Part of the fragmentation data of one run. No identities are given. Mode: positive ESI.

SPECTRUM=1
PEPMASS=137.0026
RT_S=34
    m/z (Th)    Intensity
-------------------------
     70.9962           25
     74.0109           42
     76.9997           41
     77.9852          134
     86.0043          296
     86.9922          697
     87.9975           60
     88.9519           23
     90.0025           56
     95.0095         1000
     95.9993          570
     97.0032          124
    102.9522           27
    104.0138          371
    105.0093           59
    108.0108           21
    108.9582           26
    108.9792           32
    109.0074           33
    115.9854           50
    116.0068           96
    120.9632           23
    125.0088           24

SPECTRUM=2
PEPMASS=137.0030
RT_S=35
    m/z (Th)    Intensity
-------------------------
     69.9864           36
     70.9770           31
     71.9289           22
     75.0717           21
     76.9635           42
     76.9938           57
     77.9871          243
     78.9938           24
     80.0124           29
     81.9911           42
     86.0027          473
     86.9917          487
     87.0287           24
     87.0853           47
     87.9172           20
     87.9968          100
     88.9759           26
     89.9439           40
     90.9069           35
     95.0090         1000
     95.9986          679
     97.0005           68
     99.0056           24
    102.0046           34
    102.9503           47
    103.9943           75
    104.0147          679
    105.0103           75
    108.0102           61
    109.0049           56
    116.0084          160
    120.9617           24
    120.9904           31
    125.0123           27

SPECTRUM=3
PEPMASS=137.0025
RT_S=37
    m/z (Th)    Intensity
-------------------------
     77.9869          277
     78.9869           32
     79.0029           80
     79.0212           30
     81.8994           30
     82.0070           29
     86.0036          201
     86.0627           26
     86.9924         1000
     87.9293           41
     87.9936           86
     88.9353           21
     91.9866           30
     95.0098          794
     95.9979          874
     97.0039           88
    104.0146          661
    104.9292           30
    107.9954           25
    111.0008           39
    116.0058          136
    118.0023           22
    120.9629           34
    134.9840           34

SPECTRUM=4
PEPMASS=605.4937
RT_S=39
    m/z (Th)    Intensity
-------------------------
     79.0204           36
     93.0184           41
    123.9911           99
    137.9251          124
    144.9911           31
    150.9509          106
    152.9483          623
    155.9339          217
    168.9644           78
    170.9590         1000
    173.9473           46
    188.9686          154
    246.9381           36
    247.9298          137
    319.9377           34
    320.9243           32
    321.9269           34
    453.9497           40
    489.4765           66
    489.9700           34
    527.4850           57
    527.7465           29
    536.4819          110
    536.9882           38
    544.4907           54
    544.9925           30
    545.4898          800
    545.9553           52
    545.9927          176
    546.4951           95
    556.9888           37
    565.9664           72
    566.4897           49
    575.4926          240
    575.9971           48
    576.4904           30

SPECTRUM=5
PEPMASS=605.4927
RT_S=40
    m/z (Th)    Intensity
-------------------------
    123.9943           57
    135.9297           40
    137.9244          103
    150.9515           59
    152.9478          492
    155.9350          125
    168.9610           42
    170.9579         1000
    171.9592           42
    172.9522          115
    173.9450           59
    175.9900           45
    188.9682          156
    245.9408           40
    246.9231           35
    247.9339           48
    248.9209           35
    256.9604           44
    299.9285           47
    321.9262           73
    341.9373           68
    373.0062           38
    433.9333           31
    453.9584           35
    480.4766           35
    489.4834           47
    525.9639           29
    527.4564           43
    536.4793           33
    544.4930           49
    545.4869          687
    545.9853          234
    546.9956           43
    565.9829           56
    566.4896           48
    575.4827          158

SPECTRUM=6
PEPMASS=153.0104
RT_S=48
    m/z (Th)    Intensity
-------------------------
     74.0575           59
     74.9316           38
     78.9966          272
     79.0193          132
     90.9490           33
     90.9787           45
     92.0110           68
     97.0079         1000
     99.0090           36
    101.0118          136
    104.9947          208
    105.9657           44
    106.9741           43
    107.0095           53
    108.9886          306
    109.0104           91
    110.0198          207
    115.0193           93
    118.0182          139
    122.9724           96
    123.0083          299
    124.0073           44
    124.9851           44
    132.0143           42
    138.9541           27
    138.9981          101
    140.9813          241
    141.0163          455
    141.9864          216
    143.0074           56
    143.9672           26
    143.9984           41
    150.9628           27

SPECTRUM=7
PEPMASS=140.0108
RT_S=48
    m/z (Th)    Intensity
-------------------------
     78.9777           90
     78.9935          111
     79.0219           40
     79.9823          103
     88.9886           97
     97.0090         1000
     99.0029          950
    108.9741          103
    109.0125           38
    110.0078          104
    110.9872           69
    117.0183           64
    120.0215           85
    122.9721          196
    124.9650          362
    126.9986          120
    127.9544           67
    140.0116           78

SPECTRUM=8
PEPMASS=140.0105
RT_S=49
    m/z (Th)    Intensity
-------------------------
     78.9555           62
     78.9951          297
     86.0014           42
     90.9864          156
     94.9723           33
     96.9671           80
     97.0073         1000
     99.0034          866
    101.9911          113
    108.9646          123
    109.9964           93
    117.0145           65
    119.0165          102
    124.9674          416
    125.9752           67
    126.9627           66
    127.9518          153
    132.0005           91

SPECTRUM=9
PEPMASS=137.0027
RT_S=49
    m/z (Th)    Intensity
-------------------------
     70.9791           50
     74.0130           65
     77.9842          245
     78.0123           49
     80.0289           44
     85.9877           82
     86.0029          396
     86.9915          718
     88.9402           46
     88.9695           90
     90.9500           31
     95.0098         1000
     95.9978          863
     96.8975           21
     97.0056          100
     98.9855           64
     99.0051           42
    100.9929           73
    104.0148          627
    105.0081           73
    105.9361           44
    108.0075           55
    116.0048          266
    116.9987           91
    118.9463           52
    125.0127          174
    125.9532           45

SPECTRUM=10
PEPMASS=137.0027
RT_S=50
    m/z (Th)    Intensity
-------------------------
     74.0114           36
     76.9966           78
     77.9872          133
     78.9839           35
     86.0031          425
     86.9919          836
     87.9986           57
     90.9342           22
     95.0092         1000
     95.9985          639
     96.8647           24
     96.9997          190
     99.0025           31
    102.9514           29
    104.0142          387
    105.0008           21
    107.0024           29
    108.0134           23
    116.0073          215
    117.0012           41
    118.9462           31
    118.9777           34
    125.0113           77
    134.9286           21

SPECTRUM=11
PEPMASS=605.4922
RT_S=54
    m/z (Th)    Intensity
-------------------------
    115.1115           40
    135.9303           38
    137.9244           57
    150.9508           98
    152.9474          434
    153.9453           54
    155.9339          200
    168.9633           53
    170.9584         1000
    171.9615           57
    173.9444           40
    185.9509           35
    188.9672          271
    189.9647           39
    192.9583           30
    245.9406           75
    246.9170           30
    247.9309           68
    256.9656           41
    299.9320           39
    319.9379           45
    321.9263           39
    339.9420           44
    440.0034           53
    453.9540           43
    454.9354           38
    489.4831          132
    544.5309           33
    544.9792           30
    545.4881          715
    545.9960          214
    546.4919           70
    566.4787          112
    575.4864          179
    575.9904           67
    576.4906           84

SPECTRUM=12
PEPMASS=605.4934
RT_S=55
    m/z (Th)    Intensity
-------------------------
     95.0143           66
    102.9751           36
    135.9308           35
    137.9239          142
    150.9502           60
    152.9483          806
    153.9445          108
    155.9362          334
    168.9642           44
    170.9573         1000
    171.9603           79
    172.9519           49
    173.9443           63
    185.9455           41
    188.9682          250
    247.9305           73
    248.9168           33
    265.9439           62
    288.0125           44
    319.9366          131
    321.9296           87
    448.8498           32
    489.4764           48
    536.4827          140
    536.9915           43
    543.9794           70
    544.4950           50
    545.4904          734
    545.9832          312
    546.4901           92
    565.9623          123
    566.4921          116
    566.9761           38
    575.4901          285
    575.9886           81
    576.5010           43

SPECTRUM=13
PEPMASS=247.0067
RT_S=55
    m/z (Th)    Intensity
-------------------------
     78.9976           63
     88.9921           25
     90.9029          115
     91.0551           27
     97.0092           49
     99.0017           57
    108.9121           49
    109.9835           28
    118.0107           21
    125.0021           89
    125.9740           35
    127.9922           35
    140.9957          171
    143.0118          401
    143.9827          321
    153.8311           21
    153.8923          152
    159.0071         1000
    159.1646           32
    161.9984           27
    168.9178          283
    168.9904          238
    169.9876           43
    171.9062          358
    186.9290          536
    187.0031          569
    188.0075           33
    189.9160          118
    204.9392           75

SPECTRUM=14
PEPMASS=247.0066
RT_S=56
    m/z (Th)    Intensity
-------------------------
     88.9492           21
     90.9032          112
     97.0092           79
    108.9146           88
    109.9786           52
    125.0001          112
    125.9728           54
    126.9202           76
    140.9957          121
    142.9906           84
    143.0127          381
    143.9835          360
    144.9374           41
    153.8940          252
    158.9855           27
    159.0084         1000
    161.9917           37
    166.9724           49
    168.0027           24
    168.9179          123
    168.9910          205
    169.9213           42
    171.9043          260
    171.9742           32
    172.9106           27
    173.9056           48
    181.8559           20
    186.9289          360
    187.0025          542
    189.9150          172
    204.9416           55

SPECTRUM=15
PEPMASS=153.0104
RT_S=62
    m/z (Th)    Intensity
-------------------------
     75.9859           34
     78.9959          287
     79.0195           35
     79.8841           23
     81.0020           29
     88.9631           34
     90.9464           55
     90.9787           31
     92.9055           38
     97.0081         1000
    100.9953           53
    101.0131          172
    102.9277           25
    104.9960          114
    107.9743           24
    108.9918           55
    109.0108          134
    109.9798           21
    110.0185           53
    114.9945           49
    118.0161          142
    120.9913           24
    122.9665           61
    123.0094          118
    123.9804           47
    125.9937           34
    127.0038           71
    138.9800           33
    139.0030           96
    140.9804          152
    141.0165          183
    141.9888           71
    142.9917           20
    143.9689           30

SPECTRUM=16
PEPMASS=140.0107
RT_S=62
    m/z (Th)    Intensity
-------------------------
     78.9604          134
     78.9968          510
     79.0204          259
     81.0167          146
     88.9914           79
     90.9839           87
     91.0011          206
     97.0081         1000
     99.0042          763
    101.9945          209
    104.9612           79
    109.0109          258
    109.9747           72
    119.0125          129
    122.9807          188
    123.9811          191
    124.9668          192
    124.9968          195
    125.9708          122
    126.9623           94
    140.0117          185

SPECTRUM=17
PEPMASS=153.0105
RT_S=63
    m/z (Th)    Intensity
-------------------------
     74.9311           74
     78.9946          362
     79.0211          194
     87.9049           52
     88.9922           70
     90.9400           40
     90.9980           90
     96.9828           54
     97.0074         1000
    101.0128          289
    104.9579           60
    104.9957          177
    105.9642           41
    108.9368           38
    108.9904          121
    109.0121          190
    110.0185          357
    118.0190           96
    122.9675           78
    123.0111          278
    124.9689           30
    132.0134           71
    135.9326           49
    138.9660           41
    139.0020          164
    140.9789          440
    141.0166          301
    141.9662           23
    141.9865           47
    142.9980           32
    150.9680           59

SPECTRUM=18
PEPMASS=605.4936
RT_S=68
    m/z (Th)    Intensity
-------------------------
     95.0091           37
    137.9208           97
    150.9504           79
    152.9461          554
    153.9404           57
    154.9443           50
    155.9329          290
    168.9624          107
    170.9578         1000
    171.9543           51
    173.9451          136
    188.9682          149
    229.9154           41
    234.9694           61
    245.9367           36
    247.9306           53
    256.9605           55
    299.9244           35
    321.9290           53
    339.9492           56
    430.9265           36
    453.9613           43
    527.4727           39
    536.4819           69
    540.9296           35
    544.4481           36
    544.4885           45
    545.4851          791
    545.9833          104
    546.5046           62
    556.9887           64
    565.9695          116
    566.4836           71
    575.4894          138
    575.9965          108
    576.4896           38

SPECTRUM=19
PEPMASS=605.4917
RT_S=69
    m/z (Th)    Intensity
-------------------------
    123.9952           58
    137.9227          115
    143.9977           43
    150.9532           64
    152.9476          504
    155.9373          306
    168.9600           51
    170.9585         1000
    171.9569           94
    172.9525           80
    173.9443           80
    175.9893           43
    184.9665           47
    185.9456           58
    188.9694          123
    243.9375           41
    244.9694           47
    247.9287          148
    265.9431           59
    321.9246          114
    360.9386           41
    402.8763           44
    413.8843           52
    489.9753           53
    527.4771           98
    536.4772           84
    544.4810           42
    545.4873          765
    545.9891          193
    546.4995           57
    566.4830           74
    566.9934           89
    567.4867           55
    568.4653           43
    575.4942          128
    576.4949           76

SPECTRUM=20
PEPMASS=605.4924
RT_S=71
    m/z (Th)    Intensity
-------------------------
    123.0098           35
    123.9862           75
    137.9222           82
    144.9924           32
    152.9486          524
    153.9392           36
    154.9437           42
    155.9337          131
    168.9677           65
    170.9580         1000
    172.9500           69
    173.9465           38
    175.9892           39
    188.9707          184
    195.1052           33
    211.9838           34
    247.9363          134
    263.9563           42
    297.9317           33
    299.9254           40
    321.9256           45
    431.9487           30
    433.9362           40
    489.4804          149
    490.9842           55
    527.4886           51
    536.4737           60
    544.4809           41
    545.4879          864
    545.9941          156
    546.4865          141
    565.4883           38
    565.9734           45
    566.4846           83
    568.2165           35
    575.4861          152

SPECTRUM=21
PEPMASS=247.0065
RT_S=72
    m/z (Th)    Intensity
-------------------------
     78.9957           29
     80.9886           83
     90.9034          142
     99.0015           45
    108.9102           71
    109.9771           79
    125.0025          243
    125.0561           37
    125.9722           37
    127.9887           75
    128.0567           27
    129.0821           38
    130.9738           31
    140.9497           35
    140.9980          265
    142.0002           56
    143.0129          707
    143.0948           30
    143.9849          451
    144.9375           29
    145.9180           32
    153.8927          121
    158.9678           29
    159.0076         1000
    160.0128           62
    161.9542           30
    163.1520           35
    168.9180          215
    168.9918          295
    170.9403           31
    171.9068          343
    186.9278          494
    187.0032          659
    187.9356           37
    189.9161           77
    204.9386           47

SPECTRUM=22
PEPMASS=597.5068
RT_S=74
    m/z (Th)    Intensity
-------------------------
     95.0128           68
    154.9873           57
    172.9951          111
    173.9416           60
    230.9332           53
    259.9359           38
    266.9294           57
    308.9703           38
    320.9264           36
    340.9170           35
    352.9373           56
    358.9386           44
    395.4839          173
    404.4974           52
    451.5089           65
    453.9481           90
    462.8288           33
    473.4883           59
    498.5016           50
    501.8881           50
    502.8448           38
    503.2305           46
    507.5044           54
    508.0084           38
    519.4982          163
    528.4956         1000
    528.7193           36
    529.5066          138
    536.4932           48
    537.5137           40
    538.0007           37
    541.9449           80
    545.9568           62
    547.0011           43
    565.8989           36
    565.9639          128

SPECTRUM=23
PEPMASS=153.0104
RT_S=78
    m/z (Th)    Intensity
-------------------------
     71.9303           62
     72.9367           73
     74.9303          146
     78.9956          691
     79.0205           50
     88.9624           74
     88.9932          177
     90.9781          133
     94.9764           77
     97.0067         1000
    100.9952           77
    101.0142          221
    104.9777           71
    104.9940           87
    105.9708           78
    106.9723           72
    107.9716           98
    108.9905           68
    109.0099          244
    110.0178          500
    111.9939           54
    118.0164           99
    120.0133           93
    121.9994           42
    122.9711           77
    123.0114          160
    123.9795          172
    123.9973          117
    125.9470           58
    139.0043          263
    140.9816          504
    141.0180          433
    141.9914          124
    142.9983           53
    150.9648          110

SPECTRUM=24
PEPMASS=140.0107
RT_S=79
    m/z (Th)    Intensity
-------------------------
     76.9558          161
     78.9957         1000
     79.0202           98
     88.9928          230
     92.9753          168
     93.9752          104
     97.0075          591
     99.0027          488
     99.9980          169
    102.9786           49
    104.9592          104
    106.9533           90
    110.0091          188
    116.9650          106
    117.0165          140
    119.0140          123
    122.9692          106
    123.9710          116
    124.9652           78
    125.0026          216
    126.9689          131
    126.9873          148

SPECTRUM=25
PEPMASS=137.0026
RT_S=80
    m/z (Th)    Intensity
-------------------------
     76.9982           94
     77.9877          209
     78.9860           39
     85.9967          180
     86.9910          176
     87.1160           42
     88.9890           76
     90.0005           33
     91.9838           42
     95.0089         1000
     96.0012          372
     96.9819           76
     96.9990           77
     97.1317           31
    102.9511           35
    103.0520           51
    103.9107           22
    104.0144          252
    104.9600           28
    105.0116           56
    108.0096           43
    116.0072          140
    116.9953           33
    119.9179           31

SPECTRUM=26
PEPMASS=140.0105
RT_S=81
    m/z (Th)    Intensity
-------------------------
     78.9948          188
     80.9985          115
     81.0136           66
     86.9296           85
     88.9905           70
     90.9881          172
     93.9589          150
     97.0067         1000
     99.0031          126
    104.9579          104
    106.9516          161
    108.9896          133
    110.0100          115
    110.9527          142
    115.0181          148
    116.9607           56
    120.9991          172
    125.8601           79
    127.0022           76
    127.9393           66
    138.0199          109
    140.0091           99

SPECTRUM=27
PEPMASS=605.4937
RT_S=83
    m/z (Th)    Intensity
-------------------------
     92.9414           52
    123.9799           45
    137.9247           42
    150.9530           45
    152.9480          563
    155.9353          225
    168.9619          108
    170.9577          707
    171.9554           70
    172.9548          102
    175.9865           63
    188.9650          138
    229.9258           58
    247.9334          125
    248.9150           74
    249.9300           40
    275.9597           41
    298.8584           41
    321.9312          223
    428.8323           43
    451.9492           40
    469.1642           61
    489.5168           63
    489.9823           51
    490.4835           52
    527.4797           66
    545.4857         1000
    545.9870          168
    546.4839          124
    546.9996           59
    565.9628          190
    566.4910           60
    566.9939          115
    575.4832          196
    575.9908          114
    586.9645           64

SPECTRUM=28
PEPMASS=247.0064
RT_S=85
    m/z (Th)    Intensity
-------------------------
     97.0068           75
     99.0045           70
    104.9944           23
    108.9955           33
    124.0987           29
    125.0023          243
    125.9713           84
    127.9883           37
    128.9213           23
    133.1022           25
    140.9971          194
    141.0197           25
    142.9794           41
    143.0121          546
    143.9828          298
    145.0126           41
    153.8960          207
    159.0081         1000
    160.8933           28
    161.9753           33
    167.0893           23
    168.9180          226
    168.9923          225
    171.9062          313
    186.9299          312
    187.0012          719
    188.0025           37
    189.9148           75
    204.9393           44

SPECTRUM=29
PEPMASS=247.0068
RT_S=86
    m/z (Th)    Intensity
-------------------------
     80.0192           29
     90.9052          264
     97.0106           32
    106.9931           31
    108.9121           40
    109.9781           54
    110.9090           23
    115.0528           23
    116.0050           26
    125.0008          299
    125.9716           45
    126.9264           74
    133.9597           26
    134.9004           25
    139.0027           27
    140.9977          259
    143.0133          470
    143.9221           26
    143.9837          558
    150.8069           36
    153.8943          243
    158.9610           24
    159.0076         1000
    159.8787           37
    168.9230          169
    168.9578           24
    168.9930          189
    171.9046          294
    171.9772           84
    178.9422           25
    186.9298          353
    187.0030          600
    188.9255           41
    189.9157          174
    203.8967           35
    205.0236           23

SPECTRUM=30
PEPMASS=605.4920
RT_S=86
    m/z (Th)    Intensity
-------------------------
     77.0186           44
    137.9292          106
    150.9532          116
    152.9477          605
    155.9357          298
    157.9360           62
    160.9487           52
    168.9599          151
    170.9570          917
    171.9641          105
    172.9558           62
    173.9449           94
    175.9823           62
    185.9548           55
    187.0974           57
    188.9712          264
    226.9794           40
    247.9353           70
    319.9430           46
    321.9220          127
    327.9616           44
    328.9660           46
    433.9580           48
    448.5301           44
    534.0052           41
    545.4858         1000
    545.9906          179
    546.4908           67
    565.9573           69
    565.9965           52
    566.4871           84
    566.9659           69
    574.9993           52
    575.4960          185
    575.9874          101
    576.4996           80

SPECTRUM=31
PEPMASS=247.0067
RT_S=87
    m/z (Th)    Intensity
-------------------------
     71.0705           36
     80.9871           32
     83.0192           23
     90.9023          188
     97.0062           32
     99.0034           74
    105.0686           23
    108.9161           81
    108.9890           21
    109.9648           25
    123.9912           27
    125.0032          209
    125.9738           48
    126.9270           46
    131.0867           30
    131.8947           24
    135.0800           26
    140.9976          156
    143.0127          415
    143.9833          154
    145.9656           25
    153.8672           31
    153.8942          195
    159.0075         1000
    160.0089           59
    166.9979           24
    168.9158          212
    168.9924          273
    171.9058          489
    182.0224           26
    185.0057           31
    186.9290          377
    187.0031          662
    189.9160          181
    193.0276           31
    228.9366           24

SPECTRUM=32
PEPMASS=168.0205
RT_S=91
    m/z (Th)    Intensity
-------------------------
     72.9348          158
     78.0133           89
     80.9941           49
     87.0152           60
     87.9994           79
     90.0072           90
     90.9045           77
     90.9495           73
     90.9706           53
     91.9849          134
     92.9897          134
     95.0048           63
     96.0094          102
     97.9921           54
    100.0008          768
    101.0033          432
    101.8755           77
    101.9981         1000
    102.9966          141
    108.0169          678
    108.9582           61
    109.0075          456
    109.9990          187
    110.0102          181
    111.0048          262
    117.0229           51
    120.9796           86
    121.9908           94
    134.9206          120
    135.9608           43
    137.9835           51
    138.0206          528
    138.9919          133
    150.0562           37
    152.9669           46
    159.0069           44

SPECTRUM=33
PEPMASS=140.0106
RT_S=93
    m/z (Th)    Intensity
-------------------------
     78.9941          704
     80.0183          211
     80.0939          134
     88.9938          375
     90.9856          299
     97.0087          928
     99.0010         1000
     99.9823          200
    101.0027          143
    104.9418           75
    108.9816          200
    109.0004          141
    110.0090          128
    116.9678          140
    117.0111          139
    122.9500           94
    122.9679          122
    124.9671          547
    124.9954          173
    125.9584          151
    127.9496          105
    140.0129          192

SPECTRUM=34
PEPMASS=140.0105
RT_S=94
    m/z (Th)    Intensity
-------------------------
     78.9965          443
     80.9879          434
     88.9926          172
     93.9832          138
     97.0074          596
     97.9952          112
     99.0023         1000
    101.0044           83
    101.9930          167
    108.9885          115
    111.0037          184
    115.0217           70
    117.0178          246
    119.0175          190
    122.0187          120
    122.9678          106
    124.9666          595
    125.9523           95
    127.9709           56
    137.9496           88

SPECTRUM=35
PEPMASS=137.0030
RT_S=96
    m/z (Th)    Intensity
-------------------------
     70.9773           24
     71.0051           38
     74.0124           41
     77.9708           33
     77.9865          254
     78.9867           74
     79.0583           23
     83.0772           24
     83.9543           40
     86.0030          382
     86.9536           20
     86.9681           37
     86.9915          412
     87.0394           33
     87.0954           28
     87.9975           70
     94.9515           40
     95.0092         1000
     95.9979          591
     96.0299           50
     97.0022           81
     99.0055           26
    104.0139          486
    105.0007           79
    105.0167           43
    108.0082           63
    108.9961           32
    118.0070           51
    119.9164           32
    120.9546           21
    134.9212           21

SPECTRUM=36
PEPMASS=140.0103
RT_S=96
    m/z (Th)    Intensity
-------------------------
     78.9958          466
     80.9969          125
     92.0455           69
     94.9725           37
     97.0080         1000
     99.0027          482
    105.9658           72
    108.9667           98
    109.9790          105
    117.0125          185
    119.0145           89
    122.9955           64
    123.0210           83
    124.9650          244
    126.9832           58
    127.9893           63

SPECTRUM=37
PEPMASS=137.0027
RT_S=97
    m/z (Th)    Intensity
-------------------------
     73.9733           27
     76.9951           55
     77.9859          209
     81.9629           30
     86.0026          190
     86.9923          771
     87.0661           26
     87.9967           64
     88.9912           33
     95.0098          904
     95.9983         1000
     97.0048          103
     99.0044           29
    102.9552           59
    104.0142          606
    105.0135           63
    105.0447           24
    107.9999           37
    110.0082           52
    116.0065           50
    125.0112           61

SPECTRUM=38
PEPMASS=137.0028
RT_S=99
    m/z (Th)    Intensity
-------------------------
     73.9790           26
     76.9966           23
     77.9680           21
     77.9884          159
     80.0101           67
     81.9741           21
     86.0025          215
     86.9920          651
     87.9290           35
     87.9985          113
     91.0570           68
     94.0422           81
     95.0092         1000
     95.9984          461
     97.0008           63
     99.0003           65
    104.0149          300
    108.0136           32
    116.0047           97
    116.9944           23
    120.9627           35
    129.0098           22

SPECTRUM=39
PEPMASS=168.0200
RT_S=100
    m/z (Th)    Intensity
-------------------------
     78.0143          161
     79.9864           72
     83.9870          104
     87.0175           67
     88.0080          111
     90.9031          138
     90.9971           73
     91.9873          110
     91.9983          111
     99.0120          220
    100.0002          767
    100.9416           72
    101.0024          596
    101.9984         1000
    102.9719          327
    102.9976          404
    103.9788           92
    108.0174          939
    109.0136          420
    110.0106          199
    111.0046          420
    113.0067          107
    117.0223          179
    119.0052          116
    119.9320           75
    120.9800           74
    138.0205          714
    138.9962          220
    139.0185           69
    139.9206           57
    152.0056          129
    152.9336           67
    154.0054           91
    155.0221          128
    164.9466           63

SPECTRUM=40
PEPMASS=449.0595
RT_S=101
    m/z (Th)    Intensity
-------------------------
    134.9716           79
    137.0601          333
    144.9598          186
    150.9568          381
    152.9665          215
    158.9732          116
    168.9627          434
    176.9846          310
    180.9923           75
    188.9671          120
    190.9764          108
    192.9601          166
    196.9588          107
    204.9597          117
    204.9803          140
    208.9873          134
    210.9721          168
    212.9779          180
    214.9915           73
    216.9805          175
    222.9745          231
    224.9997           81
    226.9987          377
    232.9792           89
    234.9913          614
    237.0376           83
    251.0616           93
    262.9988          129
    264.0003           81
    269.0133          176
    294.9945         1000
    295.9914           77
    305.0091           99
    353.0282          113
    370.9941           77
    371.0443          896

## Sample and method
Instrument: Maxis II HD Bruker q-TOF
Run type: standard
Study: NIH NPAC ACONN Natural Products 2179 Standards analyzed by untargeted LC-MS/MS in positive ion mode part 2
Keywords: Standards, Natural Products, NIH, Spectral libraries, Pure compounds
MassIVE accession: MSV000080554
